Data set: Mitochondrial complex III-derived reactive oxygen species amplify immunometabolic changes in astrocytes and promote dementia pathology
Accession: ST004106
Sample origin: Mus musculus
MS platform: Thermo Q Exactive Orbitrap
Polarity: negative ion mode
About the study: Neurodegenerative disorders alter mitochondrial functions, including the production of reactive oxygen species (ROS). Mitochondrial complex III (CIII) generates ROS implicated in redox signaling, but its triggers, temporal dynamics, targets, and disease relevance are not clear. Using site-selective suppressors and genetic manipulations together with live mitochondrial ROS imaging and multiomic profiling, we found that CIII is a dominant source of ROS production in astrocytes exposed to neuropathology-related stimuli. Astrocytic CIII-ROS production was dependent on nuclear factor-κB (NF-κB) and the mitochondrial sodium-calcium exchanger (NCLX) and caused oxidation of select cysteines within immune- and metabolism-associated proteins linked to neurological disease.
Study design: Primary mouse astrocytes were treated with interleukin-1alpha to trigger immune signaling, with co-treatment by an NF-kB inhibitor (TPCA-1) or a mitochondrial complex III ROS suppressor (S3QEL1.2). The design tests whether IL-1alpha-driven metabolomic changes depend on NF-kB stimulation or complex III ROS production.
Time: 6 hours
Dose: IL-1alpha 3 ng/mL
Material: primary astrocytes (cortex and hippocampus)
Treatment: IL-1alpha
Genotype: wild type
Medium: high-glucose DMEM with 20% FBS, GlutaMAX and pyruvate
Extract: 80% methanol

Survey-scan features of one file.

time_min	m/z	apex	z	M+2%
10.05	118.060	5.5e4	-	-
10.05	154.112	4.9e4	-	-
10.05	101.021	4.3e4	-	-
10.05	215.115	4.2e4	-	-
10.05	143.054	2.9e4	-	-
10.07	187.072	8.2e4	-	-
10.07	107.035	7.7e4	-	-
10.07	222.134	6.4e4	-	-
10.09	133.014	3.5e5	-	-
10.09	269.087	1.4e5	-	-
10.09	88.988	1.3e5	-	-
10.09	89.021	9.1e4	-	-
10.09	78.959	8.8e4	-	-
10.09	252.039	8.3e4	-	-
10.09	216.027	8.0e4	-	-
10.09	145.014	7.4e4	-	-
10.09	195.051	6.8e4	-	-
10.09	271.998	6.5e4	-	-
10.09	155.010	6.1e4	-	-
10.09	139.999	5.4e4	-	-
10.09	238.009	5.2e4	-	-
10.09	139.007	4.9e4	-	-
10.11	141.019	2.6e5	1	-
10.11	73.029	2.5e5	-	-
10.11	259.091	2.1e5	-	-
10.11	203.056	1.9e5	-	-
10.11	305.103	8.5e4	-	-
10.11	401.102	8.0e4	-	-
10.11	430.156	7.7e4	-	-
10.11	176.009	7.5e4	-	-
10.11	74.530	6.5e4	-	-
10.11	289.089	5.2e4	-	-
10.13	95.014	3.7e5	-	-
10.13	236.065	3.5e5	-	-
10.13	260.062	3.4e5	-	-
10.13	155.059	3.4e5	-	-
10.13	319.099	3.4e5	1	14
10.13	306.100	3.2e5	1	-
10.13	230.052	2.8e5	-	-
10.13	152.996	2.5e5	-	-
10.13	156.066	2.3e5	-	-
10.13	331.113	2.1e5	-	-
10.13	123.009	2.0e5	-	-
10.13	83.014	1.9e5	-	-
10.13	137.036	1.8e5	-	-
10.13	295.102	1.7e5	-	-
10.13	139.003	1.7e5	-	-
10.13	200.041	1.7e5	-	-
10.13	170.043	1.7e5	-	-
10.13	158.046	1.5e5	-	-
10.13	162.077	1.3e5	-	-
10.13	97.029	1.3e5	-	-
10.13	207.051	1.2e5	-	-
10.13	342.065	1.2e5	-	-
10.13	112.052	1.2e5	-	-
10.13	136.051	1.0e5	-	-
10.13	365.051	1.0e5	-	-
10.13	228.064	9.4e4	-	-
10.13	157.061	9.3e4	-	-
10.13	466.167	8.3e4	-	-
10.13	274.021	7.9e4	-	-
10.13	138.031	7.9e4	-	-
10.13	380.104	7.7e4	-	-
10.13	309.131	7.7e4	-	-
10.13	176.044	7.7e4	-	-
10.13	282.057	7.4e4	-	-
10.13	191.067	7.1e4	-	-
10.13	157.014	6.5e4	-	-
10.13	281.124	6.4e4	-	-
10.13	253.093	5.9e4	-	-
10.13	350.094	5.8e4	-	-
10.13	135.945	4.9e4	-	-
10.13	259.078	3.0e4	-	-
10.13	150.019	2.8e4	-	-
10.13	172.098	2.5e4	-	-
10.13	476.127	2.5e4	-	-
10.15	329.040	6.4e4	-	-
10.15	81.034	5.9e4	-	-
10.15	262.060	4.7e4	-	-
10.15	205.071	3.6e4	-	-
10.15	88.062	3.2e4	-	-
10.17	118.054	2.5e5	1	19
10.17	179.062	1.9e5	-	-
10.17	88.043	1.3e5	-	-
10.17	89.046	5.5e4	-	-
10.17	153.017	5.2e4	-	-
10.17	179.118	5.0e4	-	-
10.17	138.056	4.6e4	-	-
10.19	548.171	2.0e5	-	-
10.19	170.997	1.7e5	-	-
10.19	130.062	1.7e5	-	-
10.19	154.067	1.4e5	-	-
10.19	460.154	1.1e5	-	-
10.19	355.110	1.1e5	-	-
10.19	324.093	1.1e5	-	-
10.19	236.052	8.2e4	-	-
10.19	103.004	7.5e4	-	-
10.19	118.018	7.3e4	-	-
10.19	374.112	6.8e4	-	-
10.19	261.064	6.0e4	-	-
10.19	135.035	5.6e4	-	-
10.19	223.020	5.3e4	-	-
10.21	116.928	2.8e5	-	-
10.21	194.049	2.6e5	-	-
10.21	546.171	2.5e5	-	-
10.21	270.003	1.8e5	-	-
10.21	88.037	1.4e5	-	-
10.21	216.099	1.3e5	-	-
10.21	132.038	1.1e5	-	-
10.21	121.039	7.9e4	-	-
10.21	202.029	7.8e4	-	-
10.21	261.058	7.5e4	-	-
10.21	311.098	7.3e4	-	-
10.21	182.032	7.2e4	-	-
10.21	163.050	7.0e4	-	-
10.21	156.998	6.7e4	-	-
10.21	100.040	6.3e4	-	-
10.21	276.039	5.9e4	-	-
10.21	88.012	5.6e4	-	-
10.21	126.028	5.3e4	-	-
10.21	463.093	5.0e4	-	-
10.21	258.982	4.9e4	-	-
10.21	150.056	4.9e4	-	-
10.21	197.056	4.4e4	-	-
10.21	196.061	3.8e4	-	-
10.21	237.061	3.8e4	-	-
10.21	322.069	3.7e4	-	-
10.21	88.018	2.9e4	-	-
10.23	309.061	1.3e5	-	-
10.23	555.153	6.0e4	-	-
10.23	320.092	5.5e4	-	-
10.23	169.062	5.1e4	-	-
10.23	232.049	3.4e4	-	-
10.23	134.025	3.1e4	-	-
10.25	161.056	1.7e5	-	-
10.25	285.064	1.3e5	-	-
10.25	278.981	9.3e4	-	-
10.25	211.001	8.1e4	-	-
10.25	187.108	8.0e4	-	-
10.25	403.555	5.6e4	-	-
10.25	114.936	3.8e4	-	-
10.27	159.066	1.3e5	-	-
10.27	281.977	7.6e4	-	-
10.27	109.011	3.1e4	-	-
10.29	335.049	3.9e5	-	-
10.29	239.014	3.2e5	-	-
10.29	255.009	1.8e5	-	-
10.29	365.115	5.1e4	-	-
10.31	165.971	2.5e5	-	-
10.31	116.972	1.6e5	-	-
10.31	250.024	1.6e5	-	-
10.31	191.056	1.0e5	-	-
10.31	94.980	9.7e4	-	-
10.31	167.968	8.7e4	-	-
10.31	156.001	7.3e4	-	-
10.31	242.985	3.8e4	-	-
10.31	178.051	3.2e4	-	-
10.31	92.025	2.9e4	-	-
10.33	325.125	2.9e5	-	-
10.33	114.019	2.7e5	-	-
10.33	140.035	1.5e5	-	-
10.33	159.030	1.3e5	-	-
10.33	140.072	8.8e4	-	-
10.33	184.061	8.6e4	-	-
10.33	194.906	8.4e4	-	-
10.33	118.969	5.9e4	-	-
10.33	212.021	5.3e4	-	-
10.33	233.154	4.8e4	-	-
10.33	176.035	4.3e4	-	-
10.33	172.061	3.4e4	-	-
10.33	142.014	3.3e4	-	-
10.35	144.030	3.9e5	-	-
10.35	300.039	3.9e5	-	-
10.35	217.021	3.2e5	-	-
10.35	191.020	2.7e5	-	-
10.35	137.986	2.3e5	-	-
10.35	135.895	2.2e5	-	-
10.35	414.127	2.0e5	-	-
10.35	147.030	1.9e5	-	-
10.35	217.015	1.9e5	-	-
10.35	192.051	1.9e5	-	-
10.35	79.957	1.8e5	-	-
10.35	436.112	1.8e5	-	-
10.35	279.076	1.8e5	-	-
10.35	349.071	1.7e5	-	-
10.35	168.018	1.7e5	-	-
10.35	293.010	1.6e5	-	-
10.35	115.003	1.4e5	-	-
10.35	190.039	1.4e5	-	-
10.35	170.833	1.0e5	-	-
10.35	286.977	1.0e5	-	-
10.35	479.116	8.3e4	-	-
10.35	216.087	7.7e4	-	-
10.35	379.100	7.5e4	-	-
10.35	246.057	7.2e4	-	-
10.35	135.971	6.7e4	-	-
10.35	197.940	5.6e4	-	-
10.37	282.033	2.3e5	-	-
10.37	211.931	2.0e5	-	-
10.37	205.053	1.4e5	-	-
10.37	292.072	1.2e5	-	-
10.37	212.928	1.2e5	-	-
10.37	378.098	8.8e4	-	-
10.37	365.134	8.1e4	-	-
10.37	173.957	5.1e4	-	-
10.37	163.015	2.9e4	-	-
10.39	179.012	8.6e4	-	-
10.39	181.063	3.9e4	-	-
10.41	127.943	6.9e4	-	-
10.41	110.985	6.0e4	-	-
10.41	266.982	5.2e4	-	-
10.41	155.934	3.8e4	-	-
10.43	124.000	3.9e5	-	-
10.43	144.970	2.7e5	-	-
10.43	364.118	2.0e5	-	-
10.43	123.972	1.4e5	-	-
10.43	301.982	1.4e5	-	-
10.43	328.484	1.4e5	-	-
10.43	303.980	9.8e4	-	-
10.43	227.103	9.5e4	-	-
10.43	695.996	8.5e4	-	-
10.43	199.970	8.0e4	-	-
10.43	246.982	7.7e4	-	-
10.43	357.981	7.2e4	-	-
10.43	153.019	7.0e4	-	-
10.45	123.996	1.2e5	-	-
10.45	366.976	7.8e4	-	-
10.45	327.485	7.1e4	-	-
10.45	316.080	7.0e4	-	-
10.45	195.006	6.2e4	-	-
10.46	838.002	1.0e5	-	-
10.46	91.967	9.8e4	-	-
10.46	221.924	8.6e4	-	-
10.48	326.064	3.9e5	-	-
10.48	217.930	3.2e5	-	-
10.48	111.947	2.1e5	-	-
10.48	159.984	1.8e5	-	-
10.48	286.069	1.8e5	-	-
10.48	136.863	1.5e5	-	-
10.50	89.969	3.7e5	-	-
10.50	197.973	3.6e5	-	-
10.50	499.051	3.3e5	-	-
10.50	270.076	3.0e5	-	-
10.50	239.985	2.8e5	-	-
10.50	184.038	2.8e5	-	-
10.50	219.927	2.6e5	-	-
10.50	521.032	1.9e5	-	-
10.50	349.076	1.7e5	-	-
10.50	139.015	1.5e5	-	-
10.50	330.481	1.4e5	-	-
10.50	413.134	1.4e5	-	-
10.50	624.065	1.4e5	-	-
10.50	250.976	1.2e5	-	-
10.50	499.655	7.3e4	-	-
10.50	161.981	7.0e4	-	-
10.50	693.998	6.5e4	-	-
10.50	460.991	4.9e4	-	-
10.50	300.984	3.9e4	-	-
10.50	91.804	2.9e4	-	-
10.52	80.975	2.7e5	-	-
10.52	125.946	1.8e5	-	-
10.52	97.041	1.7e5	-	-
10.52	72.993	1.5e5	-	-
10.52	71.013	1.4e5	-	-
10.52	694.664	1.3e5	-	-
10.52	188.104	9.7e4	-	-
10.52	358.979	6.3e4	-	-
10.52	299.985	5.8e4	-	-
10.54	123.970	3.6e5	-	-
10.54	166.975	3.0e5	-	-
10.54	95.976	2.7e5	-	-
10.54	123.949	2.0e5	-	-
10.54	273.000	1.9e5	-	-
10.54	417.060	1.9e5	-	-
10.54	124.019	1.8e5	-	-
10.54	123.997	1.7e5	-	-
10.54	328.022	1.6e5	-	-
10.54	173.968	1.2e5	-	-
10.54	106.923	1.2e5	-	-
10.54	128.039	9.4e4	-	-
10.54	351.074	9.2e4	-	-
10.54	106.981	8.6e4	-	-
10.54	207.009	8.2e4	-	-
10.54	306.968	7.4e4	-	-
10.56	251.945	3.9e5	-	-
10.56	412.072	3.8e5	-	-
10.56	134.865	3.5e5	-	-
10.56	170.045	2.8e5	-	-
10.56	260.980	2.2e5	-	-
10.56	268.901	2.2e5	-	-
10.56	329.482	2.1e5	-	-
10.56	164.012	2.1e5	-	-
10.56	84.045	2.1e5	-	-
10.56	382.074	2.0e5	-	-
10.56	128.048	1.9e5	-	-
10.56	259.920	1.9e5	-	-
10.56	257.924	1.7e5	-	-
10.56	200.951	1.5e5	-	-
10.56	328.061	1.5e5	-	-
10.56	356.915	1.4e5	-	-
10.56	695.330	1.4e5	-	-
10.56	176.961	1.4e5	-	-
10.56	258.975	1.3e5	-	-
10.56	381.000	1.3e5	-	-
10.56	205.017	1.3e5	-	-
10.56	380.905	1.3e5	-	-
10.56	291.130	1.2e5	-	-
10.56	330.019	1.2e5	-	-
10.56	203.008	1.1e5	-	-
10.56	250.945	1.1e5	-	-
10.56	289.116	1.0e5	-	-
10.56	383.483	5.9e4	-	-
10.56	205.005	5.3e4	-	-
10.56	197.940	3.9e4	-	-
10.58	203.020	2.8e5	-	-
10.58	236.928	1.9e5	-	-
10.58	112.015	1.5e5	-	-
10.58	205.931	1.3e5	-	-
10.58	356.982	1.3e5	-	-
10.58	417.999	1.1e5	-	-
10.58	82.972	1.1e5	-	-
10.58	331.479	9.9e4	-	-
10.58	409.984	8.5e4	-	-
10.58	328.962	7.6e4	-	-
10.58	136.880	6.9e4	-	-
10.58	99.056	6.0e4	-	-
10.58	126.998	5.5e4	-	-
10.60	168.043	3.0e5	-	-
10.60	130.883	1.2e5	-	-
10.60	220.938	8.9e4	-	-
10.60	142.038	7.3e4	-	-
10.60	416.178	6.7e4	-	-
10.60	239.924	3.5e4	-	-
10.62	836.005	7.9e4	-	-
10.62	292.058	7.1e4	-	-
10.64	258.982	2.5e5	-	-
10.64	225.915	2.3e5	-	-
10.64	227.913	2.2e5	-	-
10.64	154.947	1.7e5	-	-
10.64	156.931	1.5e5	-	-
10.64	292.946	1.5e5	-	-
10.64	173.957	1.5e5	-	-
10.64	277.931	8.9e4	-	-
10.64	260.918	8.2e4	-	-
10.64	158.939	7.2e4	-	-
10.64	166.009	6.8e4	-	-
10.64	99.926	6.4e4	-	-
10.66	155.001	2.6e5	-	-
10.66	316.114	2.4e5	-	-
10.66	286.880	2.4e5	-	-
10.66	168.832	2.2e5	-	-
10.66	161.842	1.7e5	-	-
10.66	288.877	1.6e5	-	-
10.66	159.845	1.1e5	-	-
10.66	354.985	1.1e5	-	-
10.66	154.014	9.9e4	-	-
10.66	355.984	9.6e4	-	-
10.66	140.872	7.4e4	-	-
10.66	185.981	6.9e4	-	-
10.68	138.875	2.4e5	-	-
10.68	128.887	9.5e4	-	-
10.68	183.006	9.2e4	-	-
10.68	462.988	8.5e4	-	-
10.68	155.934	7.5e4	-	-
10.68	355.919	6.8e4	-	-
10.68	144.870	6.1e4	-	-
10.68	182.825	5.3e4	-	-
10.68	129.032	5.0e4	-	-
10.70	145.025	4.0e4	-	-
10.72	347.890	5.1e4	-	-
10.72	335.902	4.5e4	-	-
10.74	165.030	5.0e4	-	-
10.76	156.912	1.5e5	-	-
10.76	218.940	1.2e5	-	-
10.76	195.041	8.8e4	-	-
10.76	128.897	8.1e4	-	-
10.76	278.937	7.1e4	-	-
10.76	406.902	5.9e4	-	-
10.76	379.909	3.5e4	-	-
10.78	346.890	2.7e5	-	-
10.78	155.911	2.4e5	-	-
10.78	136.877	2.2e5	-	-
10.78	166.029	1.8e5	-	-
10.78	233.934	1.4e5	-	-
10.78	150.034	1.2e5	-	-
10.78	275.935	1.2e5	-	-
10.78	635.972	1.0e5	-	-
10.78	235.931	9.0e4	-	-
10.78	255.938	7.3e4	-	-
10.78	135.884	6.5e4	-	-
10.80	174.964	3.6e5	-	-
10.80	662.101	3.3e5	1	-
10.80	253.941	2.8e5	-	-
10.80	78.959	2.5e5	-	-
10.80	157.908	2.1e5	-	-
10.80	720.060	1.8e5	-	-
10.80	300.085	1.8e5	-	-
10.80	756.024	1.7e5	1	95
10.80	154.915	1.5e5	-	-
10.80	633.975	1.4e5	-	-
